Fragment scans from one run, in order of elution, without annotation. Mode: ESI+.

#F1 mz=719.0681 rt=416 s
719.073  1000 | 717.420  161 | 717.083  133 | 439.327  58 | 326.245  52 | 309.190  61 | 298.169  55 | 276.156  80 | 265.164  69 | 254.143  186 | 243.150  86 | 232.129  194 | 221.138  190 | 210.116  184 | 199.126  74 | 188.103  353 | 177.112  548 | 168.107  56 | 166.090  314 | 155.099  138 | 146.093  103 | 144.076  405 | 134.089  55 | 133.085  890 | 131.070  69 | 124.080  127 | 117.090  85 | 102.066  150

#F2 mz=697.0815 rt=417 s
697.087  59 | 485.297  45 | 430.145  43 | 309.190  71 | 288.031  81 | 287.177  103 | 265.163  239 | 243.152  213 | 232.131  51 | 221.138  370 | 210.115  87 | 199.125  317 | 190.119  84 | 188.103  96 | 178.115  45 | 177.112  796 | 175.096  65 | 168.107  128 | 166.090  80 | 155.099  342 | 146.093  303 | 144.076  64 | 134.087  50 | 133.085  1000 | 131.069  74 | 124.080  292 | 117.089  67 | 102.066  298

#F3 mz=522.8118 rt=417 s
374.191  32 | 373.186  96 | 309.192  66 | 279.841  30 | 265.164  171 | 263.151  28 | 245.138  65 | 243.152  162 | 228.132  35 | 227.127  209 | 221.139  311 | 199.125  228 | 190.119  56 | 188.104  37 | 178.117  29 | 177.112  727 | 168.107  151 | 166.090  57 | 155.098  395 | 146.093  351 | 144.076  46 | 134.088  44 | 133.085  1000 | 131.070  61 | 124.080  472 | 117.091  40 | 111.071  44 | 102.066  386

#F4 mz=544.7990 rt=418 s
544.803  57 | 541.225  84 | 353.215  31 | 309.190  46 | 279.840  30 | 265.165  134 | 254.143  53 | 243.152  122 | 232.130  44 | 221.138  274 | 210.117  66 | 199.125  249 | 190.120  73 | 188.103  86 | 178.115  37 | 177.112  607 | 175.096  37 | 168.107  153 | 166.090  91 | 155.099  375 | 146.093  340 | 144.076  105 | 134.088  45 | 133.085  1000 | 131.069  59 | 124.080  458 | 117.090  56 | 102.066  408

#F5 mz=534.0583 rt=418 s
309.190  72 | 287.177  32 | 279.841  34 | 265.165  152 | 254.144  25 | 243.152  154 | 232.129  34 | 221.139  336 | 219.121  27 | 210.115  34 | 199.125  280 | 190.119  80 | 188.103  63 | 178.116  31 | 177.112  680 | 175.095  43 | 168.107  167 | 166.090  68 | 155.098  454 | 146.093  338 | 144.076  49 | 134.088  57 | 133.085  1000 | 131.070  56 | 124.080  443 | 117.090  70 | 111.072  46 | 102.066  488

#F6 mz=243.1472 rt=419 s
241.101  150 | 240.102  1000 | 239.095  150 | 239.060  120 | 222.095  113 | 194.099  126 | 181.064  173 | 172.099  203 | 164.125  110 | 162.972  199 | 157.065  136 | 154.074  256 | 153.065  216 | 152.060  106 | 148.031  116 | 145.065  103 | 130.082  116 | 129.069  206 | 126.078  146 | 125.026  110 | 120.079  591 | 117.068  143 | 105.069  405 | 103.052  229 | 98.059  282 | 97.099  176 | 97.008  150 | 95.046  130

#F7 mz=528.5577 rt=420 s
465.651  76 | 404.257  76 | 326.244  309 | 309.188  92 | 302.177  62 | 276.156  105 | 265.167  120 | 254.144  75 | 221.137  287 | 199.125  287 | 190.119  120 | 188.103  229 | 185.164  83 | 180.106  58 | 177.113  520 | 175.096  74 | 168.107  137 | 166.090  239 | 161.117  57 | 159.099  59 | 155.098  492 | 147.095  57 | 146.094  258 | 144.076  168 | 142.084  110 | 133.085  1000 | 124.080  388 | 102.066  556

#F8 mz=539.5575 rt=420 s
537.633  70 | 537.297  93 | 379.245  58 | 309.193  63 | 287.167  43 | 276.155  56 | 265.165  185 | 254.142  75 | 243.150  129 | 232.129  88 | 221.138  347 | 212.135  82 | 210.117  115 | 199.126  213 | 190.119  45 | 188.104  102 | 177.113  636 | 168.107  227 | 166.090  241 | 155.098  454 | 146.093  333 | 144.076  166 | 133.086  1000 | 131.070  105 | 124.080  625 | 117.090  102 | 103.038  105 | 102.066  535

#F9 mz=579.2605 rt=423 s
433.207  90 | 389.180  66 | 345.155  30 | 221.138  71 | 218.110  35 | 217.107  275 | 210.116  36 | 199.125  40 | 188.102  63 | 177.112  349 | 175.096  46 | 174.084  29 | 173.081  298 | 168.107  84 | 166.090  81 | 155.099  189 | 155.070  209 | 146.093  238 | 144.076  133 | 134.090  47 | 133.085  1000 | 131.070  62 | 124.080  482 | 117.090  67 | 115.074  34 | 111.072  70 | 111.043  60 | 102.066  642

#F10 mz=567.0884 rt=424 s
565.370  122 | 461.248  36 | 339.189  40 | 309.192  56 | 300.186  44 | 279.840  68 | 265.165  138 | 243.151  146 | 233.163  47 | 221.138  386 | 210.115  47 | 199.126  291 | 190.121  78 | 188.105  70 | 178.116  53 | 177.112  630 | 175.095  36 | 168.106  151 | 166.090  74 | 155.099  400 | 146.093  322 | 144.076  82 | 134.088  71 | 133.085  1000 | 131.069  101 | 124.079  530 | 117.090  47 | 102.067  305

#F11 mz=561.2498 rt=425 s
559.312  74 | 500.874  120 | 339.191  108 | 317.207  91 | 287.170  78 | 276.153  73 | 254.142  89 | 243.154  94 | 235.793  75 | 232.128  127 | 221.139  259 | 210.118  126 | 199.125  198 | 190.119  120 | 188.104  210 | 177.113  594 | 175.097  71 | 168.107  71 | 166.090  161 | 155.098  314 | 146.093  324 | 144.076  211 | 133.085  1000 | 131.070  85 | 124.080  506 | 117.091  67 | 103.038  76 | 102.067  446

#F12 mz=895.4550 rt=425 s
871.819  54 | 649.010  63 | 504.202  68 | 503.197  113 | 418.686  56 | 418.184  151 | 346.169  47 | 345.106  57 | 339.192  79 | 320.212  49 | 318.253  48 | 318.211  110 | 317.207  1000 | 302.190  56 | 301.182  50 | 300.180  176 | 299.197  112 | 292.080  52 | 282.169  258 | 219.125  71 | 217.114  50 | 177.112  50 | 175.093  56 | 167.141  57 | 155.042  51 | 149.131  47 | 133.085  164 | 133.060  363

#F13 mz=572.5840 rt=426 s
460.273  98 | 418.188  95 | 317.208  92 | 265.165  159 | 243.152  140 | 232.130  115 | 221.137  309 | 212.133  74 | 210.117  200 | 199.126  370 | 190.121  146 | 188.103  200 | 177.113  622 | 175.094  87 | 168.106  147 | 166.091  199 | 155.099  278 | 146.094  300 | 144.077  164 | 134.090  86 | 134.025  79 | 133.086  1000 | 124.079  488 | 117.091  73 | 113.057  70 | 111.074  68 | 103.037  105 | 102.067  550

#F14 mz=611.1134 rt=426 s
461.239  70 | 443.228  49 | 309.191  80 | 265.165  171 | 254.143  48 | 243.151  172 | 232.129  46 | 227.128  115 | 221.138  333 | 212.133  53 | 210.116  52 | 199.125  285 | 190.120  81 | 188.103  90 | 177.112  673 | 175.096  50 | 168.107  156 | 166.090  91 | 155.099  361 | 146.093  318 | 144.077  97 | 134.088  63 | 133.085  1000 | 131.069  67 | 124.080  428 | 117.090  76 | 111.072  48 | 102.066  329

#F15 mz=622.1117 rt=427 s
353.216  42 | 309.192  89 | 279.839  42 | 276.156  49 | 265.165  180 | 254.142  63 | 243.152  149 | 232.129  73 | 221.139  339 | 212.134  48 | 210.117  106 | 199.125  239 | 190.120  116 | 188.104  119 | 178.115  39 | 177.112  676 | 175.096  48 | 168.107  161 | 166.090  151 | 155.099  379 | 146.093  317 | 144.076  196 | 134.088  56 | 133.085  1000 | 131.070  52 | 124.080  442 | 117.090  88 | 102.066  342

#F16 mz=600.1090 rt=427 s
353.218  44 | 323.867  34 | 309.191  107 | 287.178  39 | 279.840  50 | 265.165  161 | 243.151  228 | 232.130  75 | 221.139  403 | 212.133  62 | 210.115  60 | 199.125  308 | 190.120  143 | 188.102  115 | 177.112  649 | 175.098  60 | 168.107  167 | 166.090  96 | 155.098  407 | 146.093  277 | 144.077  90 | 134.088  47 | 133.085  1000 | 131.070  49 | 124.080  485 | 117.091  93 | 111.072  39 | 102.066  377

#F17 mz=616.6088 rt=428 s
309.191  61 | 287.174  50 | 276.156  60 | 265.166  139 | 254.143  87 | 243.150  129 | 235.792  35 | 232.129  107 | 221.138  273 | 212.134  37 | 210.117  111 | 199.126  178 | 190.120  113 | 188.103  165 | 177.112  553 | 175.096  53 | 168.107  123 | 166.090  238 | 155.098  259 | 146.093  287 | 144.076  178 | 134.089  40 | 133.085  1000 | 131.069  59 | 124.080  386 | 117.090  82 | 111.072  39 | 102.066  307

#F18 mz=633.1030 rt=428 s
633.105  99 | 631.283  53 | 630.282  148 | 629.277  425 | 309.190  76 | 265.165  159 | 254.142  51 | 243.151  155 | 232.129  82 | 221.139  319 | 210.117  71 | 199.125  227 | 190.121  96 | 188.103  98 | 178.116  48 | 177.112  654 | 175.096  63 | 168.107  160 | 166.090  124 | 155.098  315 | 146.093  312 | 144.076  117 | 134.089  56 | 133.085  1000 | 131.069  66 | 124.080  407 | 117.090  92 | 102.066  333

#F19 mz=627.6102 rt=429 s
309.191  73 | 298.170  50 | 287.172  61 | 276.155  52 | 265.164  152 | 254.143  74 | 243.151  171 | 232.129  154 | 221.138  351 | 212.132  51 | 210.116  153 | 199.125  235 | 190.120  92 | 188.103  219 | 178.116  51 | 177.112  648 | 175.096  69 | 168.106  187 | 166.090  256 | 155.098  337 | 146.093  320 | 144.076  238 | 134.089  45 | 133.085  1000 | 131.070  77 | 124.080  367 | 117.090  82 | 102.066  346

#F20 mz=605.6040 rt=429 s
590.290  134 | 589.286  522 | 571.274  98 | 479.248  89 | 462.241  168 | 461.238  635 | 444.229  70 | 443.227  469 | 399.200  80 | 373.187  110 | 355.177  68 | 345.155  84 | 265.165  75 | 263.149  88 | 245.138  298 | 228.131  169 | 227.128  1000 | 221.139  95 | 217.107  411 | 199.125  69 | 188.104  83 | 177.112  206 | 173.081  265 | 155.098  141 | 146.093  115 | 133.086  258 | 124.079  194 | 102.066  148

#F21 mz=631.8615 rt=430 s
630.281  298 | 629.278  1000 | 309.191  58 | 287.176  30 | 265.165  129 | 254.142  31 | 243.151  122 | 232.131  31 | 221.138  254 | 212.134  36 | 210.116  41 | 199.125  182 | 190.119  50 | 188.103  60 | 178.115  34 | 177.112  521 | 175.097  41 | 168.107  104 | 166.090  57 | 155.099  234 | 146.093  201 | 144.076  62 | 134.089  39 | 133.085  782 | 131.070  46 | 124.080  334 | 117.090  67 | 102.066  275

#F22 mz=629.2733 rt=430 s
629.278  1000 | 501.227  12 | 483.218  13 | 385.147  24 | 265.164  11 | 259.075  36 | 245.138  9 | 232.129  12 | 221.138  35 | 210.116  12 | 199.125  25 | 190.120  12 | 188.102  22 | 178.116  15 | 177.112  110 | 168.106  33 | 166.091  31 | 155.098  78 | 146.093  104 | 144.076  38 | 134.088  16 | 133.085  308 | 131.069  24 | 124.080  174 | 117.090  22 | 113.059  13 | 111.071  19 | 102.066  203

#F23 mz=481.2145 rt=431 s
479.237  104 | 478.259  155 | 477.929  166 | 463.209  231 | 291.029  144 | 232.135  110 | 229.123  110 | 215.105  238 | 214.109  108 | 197.095  117 | 183.079  380 | 177.110  403 | 166.091  138 | 159.045  132 | 157.064  100 | 155.099  166 | 155.086  195 | 153.079  144 | 146.092  282 | 144.075  614 | 137.047  104 | 133.085  1000 | 124.079  510 | 122.041  102 | 117.090  172 | 111.070  117 | 102.066  671 | 100.111  295

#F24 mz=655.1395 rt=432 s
353.216  53 | 309.191  85 | 287.177  63 | 279.840  32 | 265.165  190 | 254.143  51 | 243.152  160 | 232.130  60 | 221.138  345 | 212.134  55 | 210.116  89 | 199.125  281 | 190.120  105 | 188.103  99 | 178.115  54 | 177.112  689 | 175.096  64 | 168.107  114 | 166.090  91 | 155.098  332 | 146.093  286 | 144.076  93 | 134.089  44 | 133.085  1000 | 131.070  72 | 124.080  366 | 117.090  73 | 102.066  332

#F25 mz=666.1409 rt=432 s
353.216  39 | 309.190  94 | 265.164  212 | 254.142  70 | 243.151  194 | 235.794  38 | 232.129  94 | 221.139  349 | 212.133  51 | 210.116  85 | 199.125  261 | 190.120  99 | 188.103  149 | 178.115  41 | 177.112  643 | 175.096  61 | 168.107  138 | 166.090  172 | 155.098  296 | 146.093  297 | 144.077  143 | 134.089  55 | 133.085  1000 | 131.070  63 | 124.080  411 | 117.090  103 | 111.071  39 | 102.066  363

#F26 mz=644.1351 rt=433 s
353.217  48 | 309.191  87 | 287.174  42 | 265.164  230 | 243.151  192 | 232.128  64 | 221.139  342 | 212.132  64 | 210.116  62 | 199.125  310 | 190.121  116 | 188.103  62 | 178.115  58 | 177.112  787 | 175.097  66 | 168.107  206 | 166.090  158 | 161.116  37 | 155.098  365 | 146.093  341 | 144.077  101 | 134.089  42 | 133.085  1000 | 131.070  74 | 124.080  482 | 117.090  115 | 103.038  36 | 102.066  408

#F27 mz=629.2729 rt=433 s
629.277  1000 | 625.352  14 | 501.233  10 | 483.225  14 | 385.147  27 | 317.063  10 | 259.076  37 | 254.142  11 | 221.137  10 | 210.114  12 | 201.112  9 | 188.103  17 | 177.111  50 | 175.098  10 | 173.080  13 | 168.109  19 | 166.090  33 | 155.099  29 | 146.094  50 | 146.026  8 | 144.076  38 | 134.088  10 | 133.085  143 | 131.070  19 | 124.080  101 | 122.063  11 | 117.090  15 | 102.066  142

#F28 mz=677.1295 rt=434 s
677.132  75 | 353.215  49 | 309.191  95 | 265.165  154 | 254.142  62 | 243.151  166 | 232.130  69 | 221.138  356 | 212.133  47 | 210.117  82 | 199.125  198 | 190.120  94 | 188.103  121 | 177.112  653 | 175.096  64 | 168.107  149 | 166.090  177 | 155.099  342 | 146.093  306 | 144.076  124 | 134.088  58 | 133.085  1000 | 131.070  56 | 124.080  387 | 117.090  106 | 113.058  44 | 111.072  44 | 102.066  309

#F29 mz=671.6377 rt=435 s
309.189  64 | 287.173  62 | 276.155  95 | 265.165  201 | 254.141  80 | 243.151  205 | 235.794  56 | 232.129  109 | 221.139  339 | 221.118  53 | 210.116  125 | 199.125  257 | 190.121  100 | 188.103  216 | 177.112  631 | 175.097  124 | 168.107  214 | 166.090  217 | 161.118  56 | 155.098  227 | 146.093  315 | 144.077  159 | 133.085  1000 | 131.069  98 | 124.080  399 | 117.090  127 | 111.072  63 | 102.066  301

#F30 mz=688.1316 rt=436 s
688.135  48 | 353.215  50 | 309.191  87 | 265.165  201 | 254.142  57 | 243.151  233 | 232.129  80 | 222.141  45 | 221.138  351 | 212.134  55 | 210.116  89 | 199.125  230 | 190.119  95 | 188.103  142 | 178.116  44 | 177.112  719 | 175.096  96 | 168.107  143 | 166.090  118 | 155.098  275 | 146.093  290 | 144.076  105 | 134.088  47 | 133.085  1000 | 131.069  93 | 124.080  350 | 117.090  106 | 102.066  349

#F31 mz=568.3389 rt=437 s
565.980  29 | 353.217  29 | 309.191  63 | 265.165  118 | 254.142  45 | 243.151  123 | 232.129  62 | 221.138  308 | 212.134  34 | 210.116  73 | 199.125  247 | 190.120  97 | 188.103  91 | 178.115  38 | 177.112  673 | 175.096  42 | 168.107  174 | 166.090  123 | 155.098  343 | 146.093  373 | 144.076  126 | 134.089  46 | 133.085  1000 | 131.070  76 | 124.080  534 | 117.090  68 | 111.072  31 | 102.066  460

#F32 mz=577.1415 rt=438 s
309.191  55 | 287.173  32 | 276.155  32 | 265.165  145 | 254.142  53 | 243.151  137 | 232.129  59 | 221.139  313 | 212.133  34 | 210.117  72 | 199.125  230 | 190.120  95 | 188.103  120 | 178.116  46 | 177.112  634 | 175.096  52 | 168.107  195 | 166.090  142 | 155.099  353 | 146.093  375 | 144.076  125 | 134.088  54 | 133.085  1000 | 131.070  56 | 124.080  540 | 117.090  70 | 111.072  40 | 102.066  462

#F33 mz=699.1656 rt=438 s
461.237  113 | 443.228  87 | 353.217  64 | 331.199  49 | 309.190  54 | 265.165  223 | 254.145  75 | 243.151  162 | 227.129  108 | 221.139  377 | 217.108  80 | 210.116  114 | 199.126  283 | 190.119  91 | 188.103  113 | 177.112  545 | 173.081  64 | 168.107  172 | 166.089  78 | 155.098  236 | 146.093  281 | 144.076  163 | 134.088  72 | 133.085  1000 | 131.069  60 | 124.080  286 | 117.090  143 | 102.067  270

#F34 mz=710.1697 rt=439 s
461.236  46 | 353.218  72 | 351.191  45 | 309.191  94 | 276.157  48 | 265.165  131 | 254.144  62 | 243.152  188 | 232.129  92 | 221.138  380 | 212.133  73 | 210.116  99 | 199.126  282 | 190.120  124 | 188.103  92 | 177.112  699 | 175.096  47 | 168.107  213 | 166.090  137 | 155.099  375 | 146.093  366 | 144.077  103 | 134.088  45 | 133.085  1000 | 131.070  90 | 124.080  369 | 117.090  114 | 102.066  344

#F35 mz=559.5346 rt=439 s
484.102  115 | 309.191  53 | 265.166  134 | 265.146  39 | 264.027  58 | 254.142  79 | 243.152  119 | 232.129  70 | 221.139  286 | 212.133  45 | 210.116  138 | 199.125  229 | 190.121  91 | 188.103  159 | 178.116  38 | 177.112  633 | 175.096  59 | 168.107  152 | 166.091  163 | 155.099  346 | 146.093  383 | 144.077  193 | 134.089  63 | 133.085  1000 | 131.070  60 | 124.080  458 | 117.090  65 | 102.066  425

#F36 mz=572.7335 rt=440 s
309.192  62 | 287.172  34 | 279.840  38 | 265.164  167 | 254.143  47 | 243.151  128 | 232.130  65 | 221.138  322 | 212.133  33 | 210.116  84 | 199.125  299 | 190.120  79 | 188.103  79 | 178.116  38 | 177.112  634 | 175.095  33 | 168.107  173 | 166.090  107 | 155.098  347 | 146.093  387 | 144.077  110 | 134.089  55 | 133.085  1000 | 131.070  42 | 124.080  585 | 117.090  89 | 111.072  40 | 102.066  473

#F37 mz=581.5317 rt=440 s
407.093  63 | 351.190  45 | 309.191  64 | 265.164  117 | 243.152  129 | 232.130  40 | 232.018  75 | 221.138  284 | 212.133  35 | 210.116  60 | 199.125  246 | 190.119  68 | 188.103  75 | 178.115  38 | 177.112  682 | 175.097  42 | 168.107  176 | 166.090  78 | 155.098  349 | 146.093  374 | 144.077  98 | 134.089  63 | 133.085  1000 | 131.070  68 | 124.080  512 | 117.090  60 | 111.071  51 | 102.066  501

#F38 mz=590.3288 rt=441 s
309.190  61 | 287.175  35 | 279.840  32 | 265.164  154 | 254.143  33 | 243.151  143 | 232.129  44 | 221.138  342 | 212.133  44 | 210.115  50 | 199.125  220 | 190.120  89 | 188.103  81 | 178.117  31 | 177.112  631 | 175.097  40 | 168.107  160 | 166.090  92 | 155.098  348 | 146.093  370 | 144.076  114 | 134.089  60 | 133.085  1000 | 131.070  59 | 124.080  530 | 117.090  77 | 111.071  39 | 102.066  458

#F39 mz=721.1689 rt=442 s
719.337  110 | 718.330  375 | 717.327  639 | 567.194  106 | 565.180  123 | 549.186  195 | 548.172  175 | 547.168  364 | 546.174  101 | 545.176  115 | 425.191  286 | 391.133  84 | 373.129  130 | 265.163  109 | 243.153  82 | 221.138  158 | 199.125  101 | 188.103  93 | 177.112  354 | 168.109  82 | 166.090  130 | 158.068  198 | 157.065  1000 | 155.098  152 | 146.093  140 | 144.077  167 | 133.085  524 | 124.080  195

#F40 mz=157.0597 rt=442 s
155.060  199 | 145.064  26 | 129.067  166 | 128.061  1000 | 127.053  166 | 126.046  45 | 117.068  25 | 115.053  67 | 102.045  69

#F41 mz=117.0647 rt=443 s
115.053  1000

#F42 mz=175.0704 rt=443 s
157.064  88 | 156.063  21 | 155.060  214 | 145.064  25 | 130.072  34 | 129.068  332 | 128.061  1000 | 127.053  138 | 117.069  134 | 115.053  164 | 107.048  29 | 103.053  21 | 102.045  26

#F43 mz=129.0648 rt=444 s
129.067  505 | 127.054  555 | 126.046  386 | 117.063  79 | 116.060  130 | 115.053  198 | 105.067  49 | 105.045  124 | 104.055  90 | 103.055  173 | 102.045  1000 | 101.949  49 | 98.017  52 | 95.050  70

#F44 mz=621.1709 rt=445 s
619.361  82 | 444.074  56 | 309.192  59 | 279.820  60 | 265.165  140 | 254.142  108 | 243.151  165 | 232.129  108 | 221.138  310 | 212.133  79 | 210.116  121 | 199.126  234 | 190.120  138 | 188.103  170 | 177.112  653 | 175.095  56 | 168.107  240 | 166.090  190 | 155.098  299 | 146.093  370 | 144.076  143 | 134.090  50 | 133.085  1000 | 131.070  76 | 124.080  467 | 117.090  82 | 111.072  51 | 102.066  394

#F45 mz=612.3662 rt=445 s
610.341  64 | 610.006  85 | 412.136  31 | 298.168  35 | 265.165  156 | 254.143  69 | 243.153  134 | 232.129  96 | 221.139  340 | 212.133  48 | 210.116  124 | 199.125  286 | 190.120  100 | 188.103  136 | 178.116  56 | 177.112  610 | 175.096  45 | 168.107  181 | 166.090  169 | 155.098  296 | 146.093  297 | 144.076  140 | 134.088  52 | 133.085  1000 | 131.070  94 | 124.079  415 | 117.090  93 | 102.066  348

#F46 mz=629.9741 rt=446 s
309.190  66 | 287.172  44 | 276.155  59 | 265.164  158 | 254.143  105 | 243.152  139 | 232.130  141 | 221.139  316 | 212.133  48 | 210.116  145 | 199.125  235 | 190.120  136 | 188.103  151 | 178.115  76 | 177.112  656 | 175.096  46 | 168.107  178 | 166.090  211 | 155.099  281 | 146.093  375 | 144.076  217 | 134.089  67 | 133.085  1000 | 131.070  77 | 124.080  493 | 117.090  85 | 111.072  44 | 102.066  515

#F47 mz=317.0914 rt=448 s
317.096  200 | 215.071  52 | 214.069  406 | 197.042  24 | 187.058  65 | 185.042  24 | 181.088  140 | 180.081  70 | 172.033  26 | 171.026  66 | 168.081  44 | 162.022  240 | 156.080  211 | 155.073  22 | 147.026  30 | 144.011  185 | 130.083  20 | 130.072  29 | 129.069  229 | 128.061  49 | 118.011  37 | 117.018  42 | 116.015  1000 | 115.053  35 | 99.012  36

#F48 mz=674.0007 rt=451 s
356.273  85 | 355.270  255 | 309.191  90 | 298.169  41 | 276.157  67 | 265.165  135 | 254.144  95 | 243.151  129 | 235.793  48 | 232.129  146 | 221.138  206 | 212.134  61 | 210.115  112 | 199.125  213 | 190.120  94 | 188.103  198 | 177.112  583 | 168.107  180 | 166.090  181 | 155.099  245 | 146.093  261 | 144.076  244 | 134.089  52 | 133.085  1000 | 131.070  47 | 124.080  399 | 117.091  120 | 102.066  310

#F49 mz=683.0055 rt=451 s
355.270  272 | 309.188  85 | 276.155  53 | 265.166  182 | 254.142  99 | 243.150  141 | 235.793  52 | 232.129  128 | 221.138  286 | 212.131  59 | 210.116  134 | 199.125  203 | 190.119  92 | 188.103  190 | 178.116  49 | 177.112  613 | 175.096  49 | 168.107  196 | 166.090  181 | 155.098  311 | 146.094  275 | 144.076  200 | 134.088  80 | 133.085  1000 | 131.070  84 | 124.080  450 | 117.090  176 | 102.066  344

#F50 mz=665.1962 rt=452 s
377.254  75 | 355.271  191 | 309.189  84 | 298.170  62 | 287.196  74 | 276.157  54 | 270.169  85 | 265.166  132 | 254.142  94 | 243.151  134 | 232.131  81 | 221.138  273 | 212.131  61 | 210.115  137 | 199.125  192 | 190.120  67 | 188.103  167 | 177.112  633 | 168.106  189 | 166.091  142 | 155.099  321 | 146.093  304 | 144.076  141 | 134.088  56 | 133.085  1000 | 124.080  506 | 117.090  130 | 102.066  361

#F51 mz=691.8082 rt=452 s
355.270  136 | 287.195  63 | 287.174  58 | 276.156  57 | 270.170  60 | 265.165  117 | 254.142  152 | 243.152  116 | 235.793  67 | 232.129  128 | 221.139  299 | 212.134  89 | 210.117  149 | 199.125  219 | 190.120  122 | 188.102  169 | 177.112  658 | 175.097  84 | 168.107  142 | 166.090  238 | 155.098  219 | 146.093  281 | 144.077  151 | 133.085  1000 | 131.069  91 | 124.080  364 | 117.090  144 | 102.067  277

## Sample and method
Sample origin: Photorhabdus or Xenorhabdus
MS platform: impact
Preparation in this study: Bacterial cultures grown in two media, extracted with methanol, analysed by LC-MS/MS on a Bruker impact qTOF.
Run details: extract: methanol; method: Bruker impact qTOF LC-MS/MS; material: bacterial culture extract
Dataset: PhotoXeno Thai screen
MassIVE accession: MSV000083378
